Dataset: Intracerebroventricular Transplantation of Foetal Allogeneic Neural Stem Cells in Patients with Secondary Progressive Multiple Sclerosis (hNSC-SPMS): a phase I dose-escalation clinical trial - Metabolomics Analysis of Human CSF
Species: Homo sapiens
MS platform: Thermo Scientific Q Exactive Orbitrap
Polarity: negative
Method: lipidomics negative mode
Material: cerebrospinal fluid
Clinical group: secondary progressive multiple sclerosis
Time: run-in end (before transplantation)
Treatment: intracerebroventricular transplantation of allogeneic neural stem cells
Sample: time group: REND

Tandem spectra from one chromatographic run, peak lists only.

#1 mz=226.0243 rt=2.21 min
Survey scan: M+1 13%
226.0257 ... 10000, 209.9956 ... 248, 209.9747 ... 267, 152.0064 ... 133, 151.0056 ... 130, 150.0083 ... 433, 149.0083 ... 114, 94.9969 ... 140, 93.9994 ... 134, 92.9998 ... 187, 76.9859 ... 109, 75.9887 ... 175, 74.9892 ... 201, 65.9112 ... 81

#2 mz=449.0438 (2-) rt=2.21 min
449.0440 ... 2939, 389.0811 ... 915, 377.0032 ... 609, 373.0434 ... 864, 358.9937 ... 2754, 342.9618 ... 2683, 301.0053 ... 708, 299.0264 ... 10000, 282.9952 ... 3718, 268.9441 ... 2715, 227.0045 ... 725, 225.0067 ... 617, 208.9763 ... 1481, 98.3975 ... 558

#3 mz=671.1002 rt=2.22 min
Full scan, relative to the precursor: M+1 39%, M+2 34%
490.9997 ... 10000, 333.7952 ... 952, 182.1405 ... 915, 128.0877 ... 925, 126.9893 ... 819, 107.0575 ... 795, 71.0472 ... 670

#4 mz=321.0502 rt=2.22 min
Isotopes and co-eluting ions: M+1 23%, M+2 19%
321.0499 ... 6807, 279.0395 ... 10000, 261.0434 ... 1721, 223.0275 ... 6821, 222.2319 ... 1088, 153.8982 ... 1223, 125.9750 ... 1065

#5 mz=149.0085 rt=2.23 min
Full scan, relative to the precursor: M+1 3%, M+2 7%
149.0085 ... 10000, 92.9998 ... 464, 74.9893 ... 762, 59.9660 ... 75

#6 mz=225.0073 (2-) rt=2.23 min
243.0362 ... 3809, 208.9937 ... 4762, 208.9752 ... 3876, 165.0390 ... 2007, 151.0050 ... 5693, 149.0086 ... 7582, 94.9966 ... 2022, 92.9999 ... 5395, 76.9862 ... 2882, 74.9894 ... 10000

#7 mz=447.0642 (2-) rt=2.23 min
357.0155 ... 1719, 225.0073 ... 10000, 223.0277 ... 4084, 208.9754 ... 1231, 160.1686 ... 575, 153.4540 ... 623, 135.5564 ... 570, 120.6844 ... 537, 117.0144 ... 667, 103.6326 ... 611, 103.2789 ... 583, 70.5269 ... 571, 59.8459 ... 540, 55.4720 ... 468

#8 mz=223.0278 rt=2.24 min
223.0279 ... 10000, 206.9966 ... 167, 149.0085 ... 280, 92.9998 ... 206, 74.9893 ... 543, 59.9660 ... 61

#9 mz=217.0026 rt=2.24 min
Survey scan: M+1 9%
217.0024 ... 1531, 174.9917 ... 4243, 132.9805 ... 258, 59.0124 ... 10000

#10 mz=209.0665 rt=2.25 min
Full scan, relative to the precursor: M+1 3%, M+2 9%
167.0192 ... 588, 150.9880 ... 259, 149.0085 ... 10000, 92.9999 ... 388

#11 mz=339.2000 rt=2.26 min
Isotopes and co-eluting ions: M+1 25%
339.2001 ... 10000, 256.7299 ... 496, 183.0119 ... 1726, 145.1667 ... 462, 95.9644 ... 396

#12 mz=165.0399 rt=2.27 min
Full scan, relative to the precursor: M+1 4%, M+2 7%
165.0399 ... 1500, 149.0085 ... 10000, 92.9999 ... 458, 91.0206 ... 426, 74.9893 ... 715

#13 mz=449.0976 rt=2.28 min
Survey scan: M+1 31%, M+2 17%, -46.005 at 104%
389.0782 ... 1197, 377.0029 ... 818, 373.0468 ... 560, 358.9957 ... 1678, 342.9627 ... 2725, 301.0044 ... 728, 299.0265 ... 10000, 282.9951 ... 3335, 269.1434 ... 480, 268.9433 ... 2323, 227.0052 ... 1035, 225.0071 ... 1509, 208.9764 ... 1693, 176.0975 ... 481

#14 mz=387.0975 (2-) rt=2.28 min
399.9432 ... 1613, 299.0271 ... 2367, 297.0469 ... 10000, 264.9857 ... 2078, 198.4267 ... 911, 165.0402 ... 1936, 149.0083 ... 3003, 89.0414 ... 1931, 73.3098 ... 757, 69.9140 ... 890, 69.6759 ... 762

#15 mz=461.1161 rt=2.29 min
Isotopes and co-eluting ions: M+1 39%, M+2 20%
445.0855 ... 845, 371.0659 ... 10000, 357.0180 ... 308, 355.0354 ... 873, 339.0039 ... 1195, 282.9954 ... 710, 281.0157 ... 2412, 223.0280 ... 239, 191.9316 ... 226, 180.8256 ... 286, 104.8859 ... 259, 89.0414 ... 8096, 71.0343 ... 204

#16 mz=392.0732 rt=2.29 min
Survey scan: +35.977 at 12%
376.0414 ... 1063, 304.0044 ... 784, 303.0033 ... 625, 302.0252 ... 10000, 301.0243 ... 4463, 300.0266 ... 2712, 285.9930 ... 5747, 284.9935 ... 2747, 283.9957 ... 2732, 269.9625 ... 701, 211.9728 ... 1580, 210.9742 ... 1576, 209.9764 ... 1511, 208.9752 ... 916

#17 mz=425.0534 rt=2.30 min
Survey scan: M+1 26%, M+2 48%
299.0274 ... 10000, 290.6346 ... 6543, 250.7574 ... 6885, 205.1818 ... 7056, 124.8002 ... 7207, 71.2972 ... 6680, 58.4277 ... 7622

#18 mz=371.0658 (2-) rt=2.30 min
321.0933 ... 781, 262.4885 ... 678, 242.0788 ... 679, 227.3754 ... 820, 223.0280 ... 10000, 182.4410 ... 701, 156.6315 ... 732, 149.0088 ... 3979, 145.5270 ... 751, 90.7196 ... 706, 89.0414 ... 4880

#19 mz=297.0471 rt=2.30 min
297.0472 ... 10000, 282.9951 ... 633, 281.0160 ... 2598, 264.9843 ... 4001, 223.0290 ... 368, 149.0085 ... 6719, 138.0855 ... 315, 120.0934 ... 379, 100.9856 ... 302, 86.1131 ... 289

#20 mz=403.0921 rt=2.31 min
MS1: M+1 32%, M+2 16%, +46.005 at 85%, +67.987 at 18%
403.0915 ... 448, 387.0607 ... 807, 332.0073 ... 401, 313.0425 ... 10000, 301.0057 ... 490, 299.0264 ... 1274, 298.9931 ... 476, 297.0107 ... 570, 282.9963 ... 937, 281.0168 ... 1635, 264.9847 ... 3008, 222.9906 ... 644, 192.0652 ... 443, 89.0414 ... 817

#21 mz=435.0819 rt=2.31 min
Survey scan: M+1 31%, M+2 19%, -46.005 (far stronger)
400.4419 ... 350, 389.0754 ... 1376, 373.0471 ... 627, 329.0052 ... 311, 326.0748 ... 345, 317.0369 ... 711, 301.0045 ... 354, 299.0268 ... 10000, 282.9947 ... 3833, 268.1823 ... 301, 208.9768 ... 1637, 152.9955 ... 292, 110.9080 ... 284, 59.0124 ... 1199

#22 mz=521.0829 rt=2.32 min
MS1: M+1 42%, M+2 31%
521.0840 ... 7046, 461.4958 ... 2925, 446.8619 ... 2908, 431.0298 ... 4517, 398.9677 ... 3113, 371.0673 ... 3643, 340.9830 ... 10000, 299.0269 ... 2847, 166.9556 ... 2388, 92.1016 ... 2408, 89.0416 ... 5566, 58.9159 ... 2219, 50.0598 ... 1750

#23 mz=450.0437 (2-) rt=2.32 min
450.0430 ... 7627, 447.4835 ... 1030, 361.9725 ... 1086, 359.9930 ... 5630, 343.9624 ... 5054, 342.9607 ... 2334, 300.0278 ... 10000, 299.0260 ... 4038, 283.9963 ... 3530, 282.9972 ... 1153, 269.9435 ... 5488, 268.9431 ... 3010, 209.9767 ... 1469, 208.9768 ... 1825

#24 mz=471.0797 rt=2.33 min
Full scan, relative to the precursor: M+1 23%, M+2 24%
411.0464 ... 1362, 369.1724 ... 775, 357.0128 ... 1169, 299.0264 ... 10000, 282.9951 ... 3987, 208.9769 ... 1611, 166.8164 ... 804, 160.9557 ... 704, 78.9773 ... 704, 73.0814 ... 804

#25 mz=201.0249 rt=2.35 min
201.0250 ... 1185, 159.0139 ... 522, 157.0347 ... 448, 59.0124 ... 10000

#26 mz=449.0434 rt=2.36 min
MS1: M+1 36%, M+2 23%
449.0437 ... 10000, 433.0136 ... 950, 389.0770 ... 1243, 377.0044 ... 2505, 360.9745 ... 1032, 358.9929 ... 7407, 342.9619 ... 9150, 340.9828 ... 2214, 299.0266 ... 8203, 282.9952 ... 4307, 268.9432 ... 9893, 266.9644 ... 956, 225.0075 ... 768, 208.9763 ... 1681

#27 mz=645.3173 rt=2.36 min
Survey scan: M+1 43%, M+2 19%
577.4140 ... 1622, 518.7615 ... 1522, 455.9769 ... 1188, 416.8832 ... 1385, 389.0762 ... 2344, 359.4017 ... 1375, 299.0268 ... 10000, 282.9955 ... 3774, 255.2340 ... 2488, 250.8441 ... 1208, 208.9760 ... 2444, 187.1076 ... 1279, 124.0805 ... 1290, 88.9262 ... 1080

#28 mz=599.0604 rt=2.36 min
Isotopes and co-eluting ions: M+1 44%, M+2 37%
491.0001 ... 858, 418.9601 ... 10000, 372.4024 ... 241, 237.1092 ... 205

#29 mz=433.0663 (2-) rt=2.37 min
357.0137 ... 3804, 342.9608 ... 1165, 282.9944 ... 2393, 186.4144 ... 925, 156.5995 ... 947, 99.5102 ... 883, 85.9167 ... 994, 73.9318 ... 1080, 59.0124 ... 10000

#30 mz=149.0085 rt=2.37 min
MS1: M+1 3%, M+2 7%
149.0085 ... 10000, 92.9999 ... 466, 76.9685 ... 56, 74.9893 ... 744, 59.9659 ... 73

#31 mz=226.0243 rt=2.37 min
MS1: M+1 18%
226.0258 ... 10000, 209.9765 ... 452, 150.0082 ... 263, 118.0625 ... 237, 107.9995 ... 233, 94.9609 ... 248, 92.9995 ... 369, 65.8975 ... 230

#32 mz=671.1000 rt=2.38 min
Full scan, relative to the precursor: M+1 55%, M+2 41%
599.2510 ... 544, 490.9999 ... 10000, 259.1897 ... 497, 125.8317 ... 440, 105.1249 ... 421

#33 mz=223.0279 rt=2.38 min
223.0279 ... 10000, 206.9965 ... 241, 149.0086 ... 278, 92.9999 ... 198, 74.9893 ... 536

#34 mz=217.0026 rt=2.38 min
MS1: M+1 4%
217.0034 ... 1495, 174.9917 ... 3640, 132.9807 ... 381, 130.9194 ... 247, 73.0009 ... 222, 59.0124 ... 10000

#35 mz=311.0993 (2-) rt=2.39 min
311.0989 ... 10000, 295.0677 ... 931, 279.0365 ... 2272, 223.0274 ... 1581, 221.0489 ... 1938, 199.8773 ... 613, 175.9672 ... 529, 149.0079 ... 1362, 137.0519 ... 615, 134.6643 ... 620, 97.7547 ... 575, 89.0414 ... 8203

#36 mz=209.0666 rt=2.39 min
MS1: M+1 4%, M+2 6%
167.0198 ... 344, 149.0085 ... 10000, 80.0494 ... 216, 74.9896 ... 503

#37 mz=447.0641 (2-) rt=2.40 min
357.0125 ... 3564, 335.0638 ... 573, 243.0169 ... 740, 225.0074 ... 10000, 224.5605 ... 550, 223.0280 ... 4202, 208.9760 ... 1472, 191.6698 ... 577, 179.0083 ... 494, 104.3093 ... 511, 99.4017 ... 563, 97.5911 ... 524, 93.0212 ... 468, 89.0412 ... 882

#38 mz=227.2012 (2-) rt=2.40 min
227.2012 ... 10000, 208.9760 ... 991, 193.1525 ... 510, 159.9076 ... 529, 154.4840 ... 471, 138.6047 ... 677, 132.8921 ... 558, 132.1222 ... 470, 92.1591 ... 570, 89.1245 ... 475, 74.3008 ... 488, 65.5437 ... 464, 65.3114 ... 436, 59.0124 ... 433

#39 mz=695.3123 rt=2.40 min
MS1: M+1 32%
695.3111 ... 1948, 603.0528 ... 1500, 351.2324 ... 1456, 319.9641 ... 1582, 59.9259 ... 1124, 59.0125 ... 10000

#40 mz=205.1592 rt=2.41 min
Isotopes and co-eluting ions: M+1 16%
205.1593 ... 10000, 140.8324 ... 250, 139.0317 ... 265, 72.9753 ... 275, 64.0241 ... 234

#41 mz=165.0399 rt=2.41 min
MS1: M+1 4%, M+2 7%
165.0399 ... 1560, 149.0085 ... 10000, 92.9999 ... 569, 91.0207 ... 452, 74.9893 ... 673

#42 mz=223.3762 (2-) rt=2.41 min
241.0386 ... 2864, 206.9966 ... 3337, 149.0084 ... 6416, 93.0000 ... 4373, 74.9893 ... 10000

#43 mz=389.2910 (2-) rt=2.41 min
373.0453 ... 443, 301.0056 ... 695, 300.0273 ... 439, 299.0266 ... 10000, 282.9953 ... 5884, 266.9642 ... 912, 208.9758 ... 3157, 59.0124 ... 387

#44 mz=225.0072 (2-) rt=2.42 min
243.0357 ... 5475, 208.9938 ... 8469, 208.9750 ... 4947, 151.0046 ... 5633, 149.0088 ... 5705, 94.9968 ... 3474, 92.9998 ... 9131, 76.9860 ... 5048, 74.9893 ... 10000

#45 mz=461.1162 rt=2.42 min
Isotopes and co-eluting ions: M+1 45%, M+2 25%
445.0825 ... 1072, 371.0660 ... 10000, 355.0340 ... 594, 339.0051 ... 1714, 282.9956 ... 613, 281.0157 ... 3271, 264.9857 ... 297, 189.9570 ... 314, 170.1698 ... 269, 89.0414 ... 7900

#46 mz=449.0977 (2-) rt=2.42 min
433.0145 ... 1383, 416.9834 ... 1114, 377.0054 ... 3535, 360.9716 ... 1162, 358.9919 ... 7388, 342.9622 ... 10000, 340.9834 ... 1796, 299.0269 ... 6265, 282.9958 ... 1895, 268.9433 ... 9805, 227.0063 ... 1073, 225.0065 ... 2328, 223.0298 ... 967, 208.9762 ... 1332

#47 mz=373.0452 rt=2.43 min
373.0456 ... 4546, 358.9939 ... 823, 357.0137 ... 3555, 301.0056 ... 568, 282.9952 ... 10000, 266.9639 ... 982, 225.0257 ... 257, 225.0068 ... 1154, 223.0278 ... 465, 217.1894 ... 263, 92.9999 ... 415, 91.0207 ... 2766, 89.0413 ... 1466, 74.9894 ... 348

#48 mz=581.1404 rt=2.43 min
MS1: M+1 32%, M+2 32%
553.7010 ... 2469, 509.2616 ... 2756, 242.8424 ... 2111, 239.0601 ... 2136, 223.0285 ... 10000, 206.0876 ... 2832, 206.0687 ... 2124, 176.1287 ... 1965, 137.1743 ... 2034, 121.1576 ... 1975, 91.0206 ... 3213

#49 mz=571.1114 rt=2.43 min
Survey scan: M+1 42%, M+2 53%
497.4678 ... 8955, 426.8713 ... 10000, 342.3828 ... 8706, 128.0474 ... 7793, 70.0966 ... 7119

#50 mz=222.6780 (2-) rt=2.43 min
241.0386 ... 3728, 206.9967 ... 6410, 149.0084 ... 8723, 92.9999 ... 5790, 74.9893 ... 10000

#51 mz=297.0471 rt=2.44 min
297.0472 ... 10000, 282.9949 ... 493, 281.0157 ... 2418, 264.9843 ... 4419, 223.0294 ... 229, 169.1909 ... 161, 149.0085 ... 6191, 92.9999 ... 281, 74.9895 ... 306, 72.0335 ... 153, 56.0692 ... 143

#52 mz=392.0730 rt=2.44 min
302.0258 ... 10000, 301.0261 ... 3406, 287.3132 ... 1486, 285.9933 ... 6045, 284.9921 ... 2893, 211.9724 ... 1835, 209.9759 ... 1951, 64.9442 ... 1292

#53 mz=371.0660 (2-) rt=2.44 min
223.0280 ... 10000, 178.6024 ... 522, 149.0083 ... 3987, 90.9934 ... 499, 89.0413 ... 5547, 85.4718 ... 537, 81.7483 ... 633, 50.6829 ... 458

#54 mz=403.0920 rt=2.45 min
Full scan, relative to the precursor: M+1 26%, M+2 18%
403.0938 ... 256, 387.0608 ... 933, 339.0036 ... 276, 315.0225 ... 253, 313.0423 ... 10000, 301.0062 ... 464, 299.0262 ... 1364, 297.0105 ... 684, 282.9963 ... 675, 281.0153 ... 1165, 267.0009 ... 353, 264.9845 ... 3367, 165.0038 ... 256, 89.0413 ... 1100

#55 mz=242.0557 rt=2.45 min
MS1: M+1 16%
226.0258 ... 10000, 225.0249 ... 892, 224.0283 ... 1781, 93.0174 ... 294, 92.0200 ... 218, 91.0207 ... 428

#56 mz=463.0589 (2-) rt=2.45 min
463.0578 ... 4180, 411.0747 ... 1337, 373.0640 ... 8882, 373.0094 ... 5781, 372.0656 ... 1630, 371.0653 ... 1737, 356.9774 ... 1613, 340.9843 ... 1061, 282.9921 ... 1050, 282.9598 ... 2195, 282.0162 ... 1159, 149.9821 ... 1417, 89.0414 ... 10000, 65.3180 ... 1109

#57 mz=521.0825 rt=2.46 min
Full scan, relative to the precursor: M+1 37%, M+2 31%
521.0833 ... 5156, 454.1096 ... 2852, 431.0341 ... 5972, 371.0648 ... 3618, 340.9827 ... 10000, 282.9972 ... 4131, 137.0671 ... 2822, 89.0415 ... 4902, 70.9418 ... 2229

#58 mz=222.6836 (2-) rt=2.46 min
241.0391 ... 2451, 206.9962 ... 4265, 149.0086 ... 5556, 93.0000 ... 3999, 74.9893 ... 10000

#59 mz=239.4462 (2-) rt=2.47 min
224.0284 ... 1768, 223.0280 ... 10000, 91.0207 ... 1290, 74.9893 ... 385

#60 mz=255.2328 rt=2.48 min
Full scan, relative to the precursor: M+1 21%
255.2328 ... 10000, 181.8234 ... 58

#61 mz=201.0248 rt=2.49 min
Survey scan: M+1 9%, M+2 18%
201.0250 ... 1111, 159.0141 ... 428, 157.0347 ... 429, 59.0124 ... 10000

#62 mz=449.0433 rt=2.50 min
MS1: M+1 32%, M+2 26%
449.0427 ... 7598, 377.0045 ... 2111, 358.9924 ... 6421, 342.9624 ... 8784, 340.9841 ... 1765, 313.0414 ... 1309, 268.9435 ... 10000, 227.0051 ... 2908, 226.0072 ... 1641, 225.0270 ... 1418, 225.0070 ... 3523, 223.0294 ... 1273, 208.9738 ... 1283, 89.0412 ... 1075

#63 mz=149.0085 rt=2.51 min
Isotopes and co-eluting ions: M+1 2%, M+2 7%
149.0085 ... 10000, 139.1131 ... 53, 119.8569 ... 52, 92.9999 ... 726, 74.9892 ... 698

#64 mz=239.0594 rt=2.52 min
223.0280 ... 10000, 91.0207 ... 1052, 74.9893 ... 292

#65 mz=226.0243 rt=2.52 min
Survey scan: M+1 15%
226.0259 ... 10000, 209.9952 ... 181, 209.9755 ... 289, 196.2186 ... 71, 152.0090 ... 69, 151.0053 ... 194, 150.0083 ... 113, 94.9967 ... 138, 93.9990 ... 102, 92.9998 ... 187, 91.1102 ... 66, 76.9861 ... 155, 75.9888 ... 141, 74.9893 ... 161

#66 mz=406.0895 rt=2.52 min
316.0410 ... 10000, 315.0402 ... 4490, 314.0426 ... 2000, 269.0322 ... 1584, 267.9844 ... 2969, 247.2921 ... 1445, 113.9971 ... 1444

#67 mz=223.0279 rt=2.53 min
223.0280 ... 10000, 206.9968 ... 279, 149.0083 ... 411, 93.0000 ... 288, 74.9893 ... 558

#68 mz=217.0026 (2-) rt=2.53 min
217.0023 ... 1625, 210.1913 ... 231, 193.5582 ... 307, 174.9915 ... 4097, 132.9804 ... 289, 92.1580 ... 268, 59.0124 ... 10000

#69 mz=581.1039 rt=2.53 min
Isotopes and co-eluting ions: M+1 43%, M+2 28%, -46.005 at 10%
491.0005 ... 4810, 346.9268 ... 3359, 299.0257 ... 10000, 225.0064 ... 2629, 223.0270 ... 4290, 220.8017 ... 3125, 118.0792 ... 2664, 91.0207 ... 4287, 59.0123 ... 5957

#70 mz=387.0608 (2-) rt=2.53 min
387.0600 ... 4207, 339.0056 ... 1527, 299.0247 ... 3337, 297.0474 ... 10000, 297.0143 ... 2169, 282.9939 ... 1813, 264.9851 ... 1914, 193.4556 ... 1384, 181.5702 ... 1300, 165.0394 ... 2434, 161.4210 ... 1329, 149.0091 ... 2612, 125.4724 ... 1284, 89.0413 ... 8301

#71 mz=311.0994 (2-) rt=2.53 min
311.1001 ... 10000, 279.0362 ... 2312, 278.8403 ... 1670, 234.2848 ... 1562, 222.4933 ... 2162, 221.0488 ... 2391, 179.3094 ... 1736, 150.1627 ... 1602, 121.5509 ... 1694, 92.2265 ... 1652, 89.0414 ... 9712, 64.3543 ... 1438, 54.4860 ... 1455, 51.6974 ... 1553

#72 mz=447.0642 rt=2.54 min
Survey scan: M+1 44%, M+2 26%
357.0179 ... 3206, 355.0366 ... 426, 297.0504 ... 490, 284.9926 ... 792, 282.9946 ... 773, 266.9632 ... 748, 243.0183 ... 499, 225.0282 ... 697, 225.0074 ... 10000, 223.0280 ... 4143, 208.9763 ... 1057, 99.1140 ... 368, 91.0384 ... 920, 89.0414 ... 6436

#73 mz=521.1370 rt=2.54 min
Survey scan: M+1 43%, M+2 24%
461.1169 ... 1072, 445.0843 ... 914, 431.0325 ... 1726, 415.0023 ... 1038, 398.9691 ... 479, 371.0660 ... 10000, 355.0352 ... 512, 340.9825 ... 4248, 339.0036 ... 1429, 299.0267 ... 2087, 282.9953 ... 1963, 281.0154 ... 1864, 89.0414 ... 7490, 59.0124 ... 4509

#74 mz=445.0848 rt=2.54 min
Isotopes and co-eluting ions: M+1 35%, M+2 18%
445.0846 ... 4741, 357.0134 ... 722, 355.0777 ... 247, 355.0347 ... 4119, 339.0045 ... 889, 282.9954 ... 1288, 264.9846 ... 230, 89.0414 ... 10000

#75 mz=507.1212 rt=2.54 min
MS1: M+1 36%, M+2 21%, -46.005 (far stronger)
461.1166 ... 1437, 445.0837 ... 1289, 390.9984 ... 257, 371.0659 ... 10000, 371.0179 ... 490, 355.0357 ... 490, 339.0039 ... 889, 299.0257 ... 754, 282.9960 ... 698, 281.0159 ... 1979, 225.0072 ... 1260, 223.0271 ... 282, 89.0414 ... 5269, 59.0124 ... 368

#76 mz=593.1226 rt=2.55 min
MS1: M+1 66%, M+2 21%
593.1245 ... 2795, 431.0328 ... 994, 398.9748 ... 593, 398.7880 ... 408, 378.2580 ... 450, 340.9814 ... 1969, 223.0279 ... 503, 194.1082 ... 386, 163.0611 ... 872, 89.0414 ... 10000

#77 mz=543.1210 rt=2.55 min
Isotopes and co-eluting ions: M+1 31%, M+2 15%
461.1173 ... 746, 445.0872 ... 1050, 371.0657 ... 10000, 355.0356 ... 721, 339.0027 ... 1185, 321.0505 ... 1503, 281.0163 ... 2085, 279.0393 ... 1132, 188.9606 ... 591, 112.1082 ... 588, 98.8685 ... 594, 89.0414 ... 4321, 60.8959 ... 522

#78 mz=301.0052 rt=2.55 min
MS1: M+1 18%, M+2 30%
301.0028 ... 9478, 284.9979 ... 8042, 282.9957 ... 10000, 210.9732 ... 2825, 210.9553 ... 7490

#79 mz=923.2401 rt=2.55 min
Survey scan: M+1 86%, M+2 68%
593.1233 ... 227, 461.1164 ... 3335, 445.0853 ... 1186, 389.0782 ... 245, 371.0660 ... 10000, 357.0154 ... 203, 355.0345 ... 492, 339.0034 ... 1060, 299.0263 ... 1191, 282.9954 ... 795, 281.0159 ... 1912, 89.0414 ... 4465

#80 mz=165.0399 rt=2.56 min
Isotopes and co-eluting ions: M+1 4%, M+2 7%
165.0399 ... 1486, 149.0084 ... 10000, 92.9999 ... 513, 91.0206 ... 433, 74.9893 ... 767

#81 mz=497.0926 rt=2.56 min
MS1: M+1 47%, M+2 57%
296.2101 ... 10000, 220.8590 ... 8862, 160.9677 ... 9048, 160.1834 ... 8604, 95.0433 ... 9487

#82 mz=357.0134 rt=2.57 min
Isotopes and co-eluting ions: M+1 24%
357.0133 ... 10000, 297.0468 ... 1719, 273.2605 ... 1525, 266.9655 ... 1647, 143.8500 ... 1379, 126.0455 ... 1392, 62.0384 ... 1031

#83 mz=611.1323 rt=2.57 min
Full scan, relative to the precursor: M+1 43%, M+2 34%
521.0822 ... 10000, 431.0317 ... 6167, 415.0058 ... 4390, 410.8091 ... 3613, 340.9825 ... 9043, 262.9572 ... 2915, 216.0628 ... 3467, 89.0415 ... 3022

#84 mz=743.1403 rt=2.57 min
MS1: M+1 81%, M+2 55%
674.5588 ... 1102, 653.0908 ... 3623, 563.0419 ... 1105, 490.9989 ... 10000, 118.0880 ... 877, 116.9234 ... 867, 103.1156 ... 877, 89.0416 ... 4453

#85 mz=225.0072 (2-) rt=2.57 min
243.0366 ... 5009, 208.9939 ... 6283, 208.9750 ... 4365, 151.0042 ... 5644, 149.0080 ... 4569, 94.9966 ... 2236, 92.9999 ... 6049, 76.9860 ... 3497, 74.9892 ... 10000

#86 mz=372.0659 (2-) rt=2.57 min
372.0669 ... 2222, 340.0038 ... 951, 308.6010 ... 767, 297.2780 ... 733, 282.9943 ... 1164, 282.0172 ... 1423, 224.0289 ... 2288, 223.0289 ... 1455, 149.0091 ... 1100, 136.1913 ... 747, 90.0453 ... 1028, 90.0405 ... 1431, 89.0413 ... 10000, 61.8380 ... 739

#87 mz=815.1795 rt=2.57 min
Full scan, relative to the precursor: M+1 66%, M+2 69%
747.4181 ... 3352, 678.2776 ... 2930, 538.8981 ... 2859, 490.9995 ... 6016, 89.0415 ... 10000, 63.9229 ... 1986

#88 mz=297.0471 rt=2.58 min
297.0472 ... 10000, 282.9956 ... 700, 281.0160 ... 2637, 264.9846 ... 4622, 223.0282 ... 365, 149.0085 ... 6792, 92.9998 ... 381, 89.0414 ... 163, 74.9893 ... 341

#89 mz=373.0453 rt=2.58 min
373.0446 ... 3994, 358.9948 ... 381, 357.0142 ... 2419, 341.0029 ... 248, 301.0082 ... 215, 282.9951 ... 10000, 266.9625 ... 823, 225.0266 ... 268, 225.0066 ... 223, 223.0289 ... 289, 208.9757 ... 202, 149.0085 ... 233, 91.0206 ... 1041, 89.0414 ... 2347

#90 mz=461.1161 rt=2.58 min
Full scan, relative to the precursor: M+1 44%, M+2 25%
445.0849 ... 881, 371.0661 ... 9917, 357.0137 ... 321, 355.0346 ... 887, 339.0036 ... 1836, 299.0267 ... 237, 282.9940 ... 683, 281.0161 ... 3193, 264.9854 ... 429, 223.0286 ... 212, 89.0414 ... 10000

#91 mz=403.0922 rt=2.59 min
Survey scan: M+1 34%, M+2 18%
387.0616 ... 1260, 322.8907 ... 400, 313.0424 ... 10000, 301.0044 ... 422, 299.0271 ... 865, 297.0106 ... 566, 282.9953 ... 933, 281.0157 ... 1462, 264.9839 ... 3005, 239.0505 ... 355, 149.1056 ... 340, 89.0415 ... 1018
